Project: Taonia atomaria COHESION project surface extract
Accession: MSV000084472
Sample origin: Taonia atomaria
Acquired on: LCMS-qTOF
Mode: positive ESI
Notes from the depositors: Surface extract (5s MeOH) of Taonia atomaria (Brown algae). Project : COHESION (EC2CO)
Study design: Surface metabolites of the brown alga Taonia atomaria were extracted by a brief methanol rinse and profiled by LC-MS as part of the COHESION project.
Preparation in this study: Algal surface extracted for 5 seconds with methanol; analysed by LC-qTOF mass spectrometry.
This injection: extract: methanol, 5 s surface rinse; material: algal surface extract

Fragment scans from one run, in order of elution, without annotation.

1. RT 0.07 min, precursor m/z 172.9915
pico 80.9450 intens. 289 | pico 88.0135 intens. 294 | pico 97.0076 intens. 811 | pico 106.9923 intens. 550 | pico 116.9660 intens. 771 | pico 122.0186 intens. 823 | pico 125.0021 intens. 1000 | pico 130.9814 intens. 453 | pico 131.9533 intens. 363 | pico 150.0134 intens. 497

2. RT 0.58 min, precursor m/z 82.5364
pico 58.9979 intens. 30 | pico 71.0298 intens. 183 | pico 80.0351 intens. 1000 | pico 81.0338 intens. 232

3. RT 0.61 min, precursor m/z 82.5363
pico 53.0145 intens. 34 | pico 68.5261 intens. 143 | pico 77.5317 intens. 217 | pico 80.0345 intens. 1000

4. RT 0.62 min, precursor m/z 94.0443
pico 58.9976 intens. 175 | pico 71.0292 intens. 519 | pico 77.0081 intens. 336 | pico 80.0345 intens. 1000 | pico 81.0339 intens. 207 | pico 87.0414 intens. 26 | pico 89.0400 intens. 372

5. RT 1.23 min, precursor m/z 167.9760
pico 65.0387 intens. 40 | pico 116.9665 intens. 151 | pico 120.0806 intens. 82 | pico 121.0285 intens. 189 | pico 139.9820 intens. 55 | pico 144.9613 intens. 87 | pico 146.0294 intens. 46 | pico 146.9609 intens. 44 | pico 149.0235 intens. 1000 | pico 150.0265 intens. 104

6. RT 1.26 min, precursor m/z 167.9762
pico 65.0387 intens. 35 | pico 80.9449 intens. 61 | pico 98.9558 intens. 35 | pico 116.9666 intens. 113 | pico 121.0284 intens. 191 | pico 139.9825 intens. 55 | pico 144.9610 intens. 57 | pico 146.0303 intens. 41 | pico 149.0234 intens. 1000 | pico 150.0265 intens. 89

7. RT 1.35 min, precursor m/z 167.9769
pico 80.9449 intens. 79 | pico 98.9553 intens. 31 | pico 116.9661 intens. 143 | pico 121.0282 intens. 189 | pico 134.9771 intens. 31 | pico 139.9825 intens. 54 | pico 144.9604 intens. 62 | pico 146.9606 intens. 36 | pico 149.0234 intens. 1000 | pico 150.0264 intens. 87

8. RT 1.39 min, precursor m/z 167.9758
pico 65.0388 intens. 38 | pico 80.9453 intens. 64 | pico 93.0342 intens. 34 | pico 116.9664 intens. 163 | pico 121.0287 intens. 181 | pico 139.9823 intens. 76 | pico 144.9613 intens. 82 | pico 149.0237 intens. 1000 | pico 150.0273 intens. 89 | pico 154.9700 intens. 35

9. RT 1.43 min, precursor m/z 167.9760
pico 80.9450 intens. 57 | pico 98.9556 intens. 29 | pico 116.9662 intens. 170 | pico 121.0283 intens. 176 | pico 128.0193 intens. 30 | pico 139.9821 intens. 73 | pico 144.9615 intens. 70 | pico 146.0300 intens. 33 | pico 149.0235 intens. 1000 | pico 150.0273 intens. 95

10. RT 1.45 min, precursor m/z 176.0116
pico 78.9972 intens. 80 | pico 97.0078 intens. 564 | pico 106.9922 intens. 654 | pico 116.9764 intens. 359 | pico 120.0232 intens. 52 | pico 125.0028 intens. 1000 | pico 130.0087 intens. 43 | pico 143.0140 intens. 108 | pico 148.0187 intens. 97 | pico 158.0027 intens. 40

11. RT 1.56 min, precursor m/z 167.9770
pico 80.9453 intens. 73 | pico 98.9561 intens. 35 | pico 116.9662 intens. 195 | pico 121.0284 intens. 194 | pico 139.9824 intens. 77 | pico 144.9611 intens. 72 | pico 146.9614 intens. 31 | pico 149.0233 intens. 1000 | pico 150.0270 intens. 96 | pico 154.9689 intens. 31

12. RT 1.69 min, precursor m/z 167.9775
pico 80.9447 intens. 72 | pico 98.9551 intens. 62 | pico 116.9662 intens. 216 | pico 121.0284 intens. 217 | pico 126.9507 intens. 37 | pico 134.9762 intens. 36 | pico 139.9818 intens. 74 | pico 144.9615 intens. 76 | pico 149.0234 intens. 1000 | pico 150.0267 intens. 122

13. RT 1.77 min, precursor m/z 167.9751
pico 80.9451 intens. 94 | pico 98.9556 intens. 43 | pico 116.9660 intens. 191 | pico 121.0283 intens. 194 | pico 139.9817 intens. 105 | pico 144.9613 intens. 78 | pico 146.0304 intens. 38 | pico 149.0233 intens. 1000 | pico 150.0266 intens. 106 | pico 154.9692 intens. 42

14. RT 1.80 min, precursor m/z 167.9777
pico 80.9451 intens. 106 | pico 98.9558 intens. 53 | pico 116.9664 intens. 232 | pico 121.0283 intens. 198 | pico 134.9765 intens. 42 | pico 139.9823 intens. 100 | pico 144.9617 intens. 63 | pico 149.0237 intens. 1000 | pico 150.0273 intens. 90 | pico 154.9698 intens. 39

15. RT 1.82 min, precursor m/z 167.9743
pico 80.9449 intens. 107 | pico 93.0336 intens. 35 | pico 98.9558 intens. 61 | pico 116.9659 intens. 225 | pico 121.0283 intens. 211 | pico 139.9826 intens. 105 | pico 144.9612 intens. 87 | pico 146.0297 intens. 43 | pico 149.0234 intens. 1000 | pico 150.0269 intens. 105

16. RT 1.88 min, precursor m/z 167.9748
pico 65.0384 intens. 34 | pico 80.9452 intens. 92 | pico 98.9555 intens. 65 | pico 116.9660 intens. 237 | pico 121.0282 intens. 204 | pico 139.9818 intens. 105 | pico 144.9612 intens. 83 | pico 146.0294 intens. 34 | pico 149.0232 intens. 1000 | pico 150.0270 intens. 115

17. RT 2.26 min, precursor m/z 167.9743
pico 80.9450 intens. 176 | pico 98.9553 intens. 71 | pico 116.9660 intens. 297 | pico 121.0283 intens. 196 | pico 134.9776 intens. 54 | pico 139.9820 intens. 137 | pico 144.9612 intens. 128 | pico 146.0299 intens. 48 | pico 149.0234 intens. 1000 | pico 150.0264 intens. 105

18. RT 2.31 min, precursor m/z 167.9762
pico 80.9450 intens. 151 | pico 98.9557 intens. 75 | pico 116.9662 intens. 344 | pico 121.0285 intens. 201 | pico 134.9768 intens. 49 | pico 139.9824 intens. 143 | pico 144.9610 intens. 149 | pico 149.0233 intens. 1000 | pico 150.0271 intens. 119 | pico 154.9691 intens. 57

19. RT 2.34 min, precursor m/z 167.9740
pico 80.9452 intens. 158 | pico 98.9556 intens. 79 | pico 116.9663 intens. 350 | pico 121.0287 intens. 238 | pico 134.9769 intens. 69 | pico 139.9821 intens. 155 | pico 144.9613 intens. 167 | pico 146.0304 intens. 67 | pico 149.0236 intens. 1000 | pico 150.0269 intens. 136

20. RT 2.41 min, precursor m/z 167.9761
pico 80.9450 intens. 161 | pico 98.9560 intens. 79 | pico 116.9657 intens. 326 | pico 121.0284 intens. 196 | pico 126.9501 intens. 51 | pico 139.9818 intens. 139 | pico 144.9610 intens. 118 | pico 149.0233 intens. 1000 | pico 150.0274 intens. 88 | pico 154.9692 intens. 72

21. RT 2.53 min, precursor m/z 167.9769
pico 80.9451 intens. 155 | pico 98.9557 intens. 105 | pico 116.9661 intens. 390 | pico 121.0286 intens. 203 | pico 134.9769 intens. 64 | pico 139.9818 intens. 178 | pico 144.9612 intens. 167 | pico 149.0234 intens. 1000 | pico 150.0260 intens. 81 | pico 167.9783 intens. 66

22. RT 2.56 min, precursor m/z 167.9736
pico 80.9452 intens. 157 | pico 98.9552 intens. 112 | pico 116.9662 intens. 455 | pico 121.0284 intens. 195 | pico 134.9771 intens. 65 | pico 139.9823 intens. 173 | pico 144.9610 intens. 175 | pico 149.0232 intens. 1000 | pico 150.0264 intens. 95 | pico 154.9698 intens. 76

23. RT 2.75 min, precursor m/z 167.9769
pico 80.9449 intens. 213 | pico 98.9558 intens. 136 | pico 116.9661 intens. 456 | pico 121.0285 intens. 183 | pico 126.9513 intens. 79 | pico 134.9765 intens. 63 | pico 139.9818 intens. 216 | pico 144.9610 intens. 178 | pico 149.0233 intens. 1000 | pico 150.0268 intens. 83

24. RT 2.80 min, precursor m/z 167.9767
pico 80.9451 intens. 209 | pico 98.9555 intens. 126 | pico 116.9662 intens. 386 | pico 121.0285 intens. 214 | pico 139.9819 intens. 202 | pico 144.9611 intens. 197 | pico 149.0234 intens. 1000 | pico 150.0273 intens. 75 | pico 154.9693 intens. 73 | pico 167.9776 intens. 66

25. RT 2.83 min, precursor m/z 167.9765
pico 80.9450 intens. 213 | pico 98.9559 intens. 92 | pico 116.9660 intens. 465 | pico 121.0284 intens. 194 | pico 134.9769 intens. 90 | pico 139.9820 intens. 208 | pico 144.9609 intens. 191 | pico 149.0235 intens. 1000 | pico 150.0262 intens. 100 | pico 154.9691 intens. 92

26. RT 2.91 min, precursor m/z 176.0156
pico 78.9971 intens. 70 | pico 97.0077 intens. 496 | pico 106.9920 intens. 586 | pico 116.9762 intens. 311 | pico 123.0133 intens. 34 | pico 125.0025 intens. 1000 | pico 143.0129 intens. 82 | pico 148.0184 intens. 105 | pico 152.9977 intens. 56 | pico 158.0019 intens. 35

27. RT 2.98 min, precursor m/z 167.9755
pico 80.9451 intens. 267 | pico 98.9560 intens. 160 | pico 116.9664 intens. 596 | pico 121.0282 intens. 209 | pico 126.9511 intens. 104 | pico 139.9818 intens. 297 | pico 144.9613 intens. 228 | pico 149.0234 intens. 1000 | pico 150.0269 intens. 90 | pico 154.9693 intens. 101

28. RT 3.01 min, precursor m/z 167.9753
pico 80.9451 intens. 227 | pico 98.9552 intens. 133 | pico 116.9663 intens. 602 | pico 121.0285 intens. 220 | pico 134.9770 intens. 108 | pico 139.9818 intens. 251 | pico 144.9615 intens. 254 | pico 149.0234 intens. 1000 | pico 150.0272 intens. 97 | pico 154.9691 intens. 106

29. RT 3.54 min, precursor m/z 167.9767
pico 80.9452 intens. 396 | pico 98.9556 intens. 204 | pico 116.9661 intens. 736 | pico 121.0284 intens. 203 | pico 134.9763 intens. 110 | pico 139.9822 intens. 335 | pico 144.9613 intens. 302 | pico 149.0234 intens. 1000 | pico 150.0264 intens. 98 | pico 154.9686 intens. 119

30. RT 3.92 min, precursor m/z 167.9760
pico 80.9450 intens. 239 | pico 98.9558 intens. 119 | pico 116.9663 intens. 473 | pico 121.0280 intens. 210 | pico 126.9506 intens. 72 | pico 134.9770 intens. 85 | pico 139.9823 intens. 196 | pico 144.9612 intens. 197 | pico 149.0233 intens. 1000 | pico 150.0266 intens. 98

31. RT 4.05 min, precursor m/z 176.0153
pico 78.9964 intens. 83 | pico 97.0077 intens. 632 | pico 106.9921 intens. 660 | pico 116.9761 intens. 349 | pico 125.0029 intens. 1000 | pico 130.0084 intens. 41 | pico 143.0140 intens. 91 | pico 148.0186 intens. 136 | pico 152.9982 intens. 64 | pico 176.0138 intens. 57

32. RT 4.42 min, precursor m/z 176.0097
pico 78.9974 intens. 77 | pico 97.0077 intens. 725 | pico 106.9922 intens. 575 | pico 116.9760 intens. 340 | pico 125.0026 intens. 1000 | pico 130.0085 intens. 58 | pico 143.0134 intens. 97 | pico 148.0186 intens. 147 | pico 152.9975 intens. 76 | pico 176.0130 intens. 34

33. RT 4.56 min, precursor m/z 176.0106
pico 78.9968 intens. 64 | pico 97.0077 intens. 521 | pico 106.9920 intens. 606 | pico 116.9764 intens. 412 | pico 120.0231 intens. 60 | pico 125.0025 intens. 1000 | pico 143.0129 intens. 109 | pico 148.0179 intens. 93 | pico 152.9981 intens. 62 | pico 176.0134 intens. 43

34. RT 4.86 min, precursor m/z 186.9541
pico 84.9597 intens. 262 | pico 102.9940 intens. 115 | pico 111.9997 intens. 135 | pico 114.9707 intens. 192 | pico 121.0280 intens. 155 | pico 130.0102 intens. 368 | pico 137.9865 intens. 209 | pico 139.0149 intens. 632 | pico 149.0233 intens. 1000 | pico 165.9820 intens. 156

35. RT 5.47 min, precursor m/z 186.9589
pico 78.9497 intens. 78 | pico 84.9596 intens. 159 | pico 102.9942 intens. 124 | pico 111.9994 intens. 142 | pico 114.9712 intens. 153 | pico 121.0283 intens. 163 | pico 130.0105 intens. 246 | pico 139.0154 intens. 790 | pico 149.0233 intens. 1000 | pico 165.9825 intens. 111

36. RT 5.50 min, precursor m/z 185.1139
pico 84.9594 intens. 217 | pico 102.9943 intens. 137 | pico 111.9992 intens. 129 | pico 116.0132 intens. 74 | pico 121.0049 intens. 192 | pico 130.0102 intens. 249 | pico 131.9823 intens. 96 | pico 132.9793 intens. 80 | pico 139.0152 intens. 1000 | pico 149.0236 intens. 506

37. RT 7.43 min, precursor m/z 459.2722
pico 121.0135 intens. 482 | pico 137.0084 intens. 354 | pico 153.0033 intens. 239 | pico 155.0184 intens. 168 | pico 171.0138 intens. 784 | pico 263.1294 intens. 166 | pico 281.1391 intens. 208 | pico 299.1492 intens. 1000 | pico 300.1512 intens. 225 | pico 459.2743 intens. 176

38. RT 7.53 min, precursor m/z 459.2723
pico 121.0134 intens. 396 | pico 137.0085 intens. 377 | pico 153.0039 intens. 278 | pico 155.0190 intens. 238 | pico 171.0137 intens. 785 | pico 263.1269 intens. 183 | pico 281.1378 intens. 221 | pico 299.1489 intens. 1000 | pico 300.1506 intens. 255 | pico 459.2754 intens. 167

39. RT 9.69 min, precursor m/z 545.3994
pico 62.9820 intens. 25 | pico 134.0899 intens. 12 | pico 210.9978 intens. 462 | pico 229.0066 intens. 17 | pico 545.4028 intens. 1000

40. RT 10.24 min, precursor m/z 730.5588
pico 210.9966 intens. 12 | pico 232.9796 intens. 72 | pico 250.9895 intens. 16 | pico 399.0051 intens. 31 | pico 406.3279 intens. 13 | pico 428.3358 intens. 8 | pico 446.3464 intens. 9 | pico 502.3521 intens. 10 | pico 625.4783 intens. 8 | pico 730.5626 intens. 1000

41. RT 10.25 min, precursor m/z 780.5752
pico 100.1127 intens. 5 | pico 184.0739 intens. 8 | pico 210.9974 intens. 10 | pico 406.3296 intens. 5 | pico 478.3509 intens. 14 | pico 502.3533 intens. 11 | pico 520.3674 intens. 6 | pico 780.5789 intens. 1000

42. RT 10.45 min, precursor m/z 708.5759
pico 210.9982 intens. 1000 | pico 229.0096 intens. 27 | pico 377.0246 intens. 35 | pico 446.3443 intens. 21 | pico 706.5615 intens. 587 | pico 708.5774 intens. 990

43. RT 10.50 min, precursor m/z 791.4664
pico 91.0544 intens. 17 | pico 133.1012 intens. 12 | pico 201.1633 intens. 11 | pico 305.2107 intens. 73 | pico 359.2577 intens. 19 | pico 360.2615 intens. 22 | pico 467.2629 intens. 14 | pico 489.2457 intens. 260 | pico 543.2927 intens. 81 | pico 791.4708 intens. 1000

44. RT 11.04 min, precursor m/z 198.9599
pico 46.9947 intens. 53 | pico 61.0107 intens. 843 | pico 73.0285 intens. 53 | pico 103.0208 intens. 114 | pico 106.9489 intens. 857 | pico 108.9466 intens. 1000 | pico 154.9523 intens. 64 | pico 156.9492 intens. 53 | pico 196.9631 intens. 255 | pico 198.9606 intens. 468

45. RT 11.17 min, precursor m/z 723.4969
pico 226.9715 intens. 96 | pico 237.2209 intens. 57 | pico 285.2426 intens. 63 | pico 311.2582 intens. 1000 | pico 312.2608 intens. 104 | pico 313.2719 intens. 56 | pico 495.2934 intens. 65 | pico 547.4722 intens. 173 | pico 721.5115 intens. 59 | pico 723.5021 intens. 642

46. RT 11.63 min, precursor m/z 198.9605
pico 46.9952 intens. 59 | pico 61.0108 intens. 1000 | pico 71.0494 intens. 44 | pico 73.0282 intens. 84 | pico 103.0211 intens. 70 | pico 106.9492 intens. 861 | pico 108.9470 intens. 983 | pico 156.9508 intens. 75 | pico 196.9627 intens. 310 | pico 198.9604 intens. 421

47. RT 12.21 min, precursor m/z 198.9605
pico 46.9951 intens. 48 | pico 61.0108 intens. 896 | pico 73.0280 intens. 61 | pico 103.0218 intens. 65 | pico 106.9491 intens. 817 | pico 108.9470 intens. 1000 | pico 154.9516 intens. 58 | pico 156.9501 intens. 60 | pico 196.9626 intens. 243 | pico 198.9607 intens. 380

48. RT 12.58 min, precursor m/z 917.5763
pico 420.9889 intens. 357 | pico 551.2668 intens. 146 | pico 552.2731 intens. 130 | pico 579.2626 intens. 307 | pico 607.2554 intens. 145 | pico 621.2709 intens. 158 | pico 639.2821 intens. 1000 | pico 640.2851 intens. 419 | pico 885.5528 intens. 149 | pico 917.5844 intens. 431

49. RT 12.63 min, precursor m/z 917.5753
pico 420.9884 intens. 241 | pico 579.2604 intens. 248 | pico 580.2639 intens. 119 | pico 607.2554 intens. 171 | pico 621.2698 intens. 150 | pico 638.2736 intens. 147 | pico 639.2819 intens. 1000 | pico 640.2853 intens. 375 | pico 885.5529 intens. 165 | pico 917.5805 intens. 489

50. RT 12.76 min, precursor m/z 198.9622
pico 46.9953 intens. 55 | pico 61.0107 intens. 900 | pico 63.0062 intens. 28 | pico 73.0285 intens. 45 | pico 106.9491 intens. 696 | pico 108.9471 intens. 1000 | pico 154.9526 intens. 48 | pico 156.9503 intens. 70 | pico 196.9630 intens. 224 | pico 198.9608 intens. 348

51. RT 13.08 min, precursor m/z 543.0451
pico 45.0340 intens. 41 | pico 62.9816 intens. 37 | pico 89.0599 intens. 128 | pico 133.0858 intens. 117 | pico 177.1125 intens. 48 | pico 210.9979 intens. 1000 | pico 212.0011 intens. 65 | pico 229.0090 intens. 36 | pico 327.2021 intens. 30

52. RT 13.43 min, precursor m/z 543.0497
pico 45.0338 intens. 36 | pico 62.9817 intens. 42 | pico 89.0599 intens. 121 | pico 133.0860 intens. 116 | pico 177.1126 intens. 39 | pico 210.9980 intens. 1000 | pico 212.0012 intens. 79 | pico 229.0082 intens. 39 | pico 327.2014 intens. 30

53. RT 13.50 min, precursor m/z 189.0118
pico 46.0670 intens. 23 | pico 93.0341 intens. 21 | pico 105.0699 intens. 21 | pico 121.0285 intens. 205 | pico 123.9642 intens. 141 | pico 133.9598 intens. 44 | pico 146.9804 intens. 30 | pico 149.0236 intens. 1000 | pico 167.0323 intens. 70 | pico 187.1115 intens. 32

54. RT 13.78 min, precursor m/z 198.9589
pico 46.9953 intens. 51 | pico 61.0106 intens. 975 | pico 103.0217 intens. 61 | pico 106.9494 intens. 814 | pico 108.9472 intens. 1000 | pico 154.9524 intens. 53 | pico 156.9502 intens. 75 | pico 183.9370 intens. 46 | pico 196.9633 intens. 223 | pico 198.9611 intens. 388

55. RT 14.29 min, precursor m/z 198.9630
pico 46.9948 intens. 47 | pico 61.0108 intens. 934 | pico 62.0186 intens. 521 | pico 73.0281 intens. 61 | pico 103.0210 intens. 86 | pico 106.9492 intens. 760 | pico 108.9471 intens. 1000 | pico 156.9501 intens. 63 | pico 196.9628 intens. 292 | pico 198.9609 intens. 345

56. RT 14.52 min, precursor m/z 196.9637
pico 46.9949 intens. 32 | pico 61.0107 intens. 804 | pico 62.0185 intens. 538 | pico 72.0809 intens. 82 | pico 103.0215 intens. 49 | pico 106.9492 intens. 1000 | pico 108.9470 intens. 581 | pico 154.9525 intens. 68 | pico 156.9507 intens. 58 | pico 196.9631 intens. 341

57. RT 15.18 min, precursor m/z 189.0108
pico 121.0284 intens. 152 | pico 123.9640 intens. 75 | pico 133.9600 intens. 21 | pico 149.0231 intens. 1000 | pico 167.0340 intens. 108 | pico 187.2240 intens. 32

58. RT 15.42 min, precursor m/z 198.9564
pico 46.9953 intens. 59 | pico 61.0108 intens. 897 | pico 62.0184 intens. 560 | pico 73.0286 intens. 42 | pico 103.0209 intens. 67 | pico 106.9490 intens. 817 | pico 108.9469 intens. 1000 | pico 154.9526 intens. 51 | pico 156.9506 intens. 81 | pico 196.9633 intens. 271

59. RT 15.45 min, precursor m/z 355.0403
pico 57.0700 intens. 62 | pico 73.0281 intens. 47 | pico 171.0053 intens. 23 | pico 188.0935 intens. 34 | pico 189.0159 intens. 1000 | pico 190.0200 intens. 97 | pico 217.0212 intens. 63 | pico 312.2880 intens. 22 | pico 352.3559 intens. 24

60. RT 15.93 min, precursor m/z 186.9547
pico 84.9597 intens. 59 | pico 102.9944 intens. 74 | pico 111.9995 intens. 109 | pico 116.0124 intens. 48 | pico 121.0050 intens. 122 | pico 130.0101 intens. 229 | pico 139.0154 intens. 506 | pico 142.9667 intens. 34 | pico 149.0232 intens. 1000 | pico 167.0332 intens. 77

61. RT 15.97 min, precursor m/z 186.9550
pico 84.9597 intens. 90 | pico 93.9889 intens. 47 | pico 102.9945 intens. 111 | pico 111.9997 intens. 117 | pico 121.0049 intens. 128 | pico 130.0101 intens. 310 | pico 139.0154 intens. 650 | pico 149.0233 intens. 1000 | pico 166.0289 intens. 49 | pico 167.0334 intens. 76

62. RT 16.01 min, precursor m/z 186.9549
pico 84.9598 intens. 158 | pico 102.9946 intens. 92 | pico 112.0000 intens. 73 | pico 121.0046 intens. 192 | pico 130.0101 intens. 340 | pico 137.9865 intens. 70 | pico 139.0154 intens. 827 | pico 149.0237 intens. 1000 | pico 165.9817 intens. 77 | pico 167.0340 intens. 80
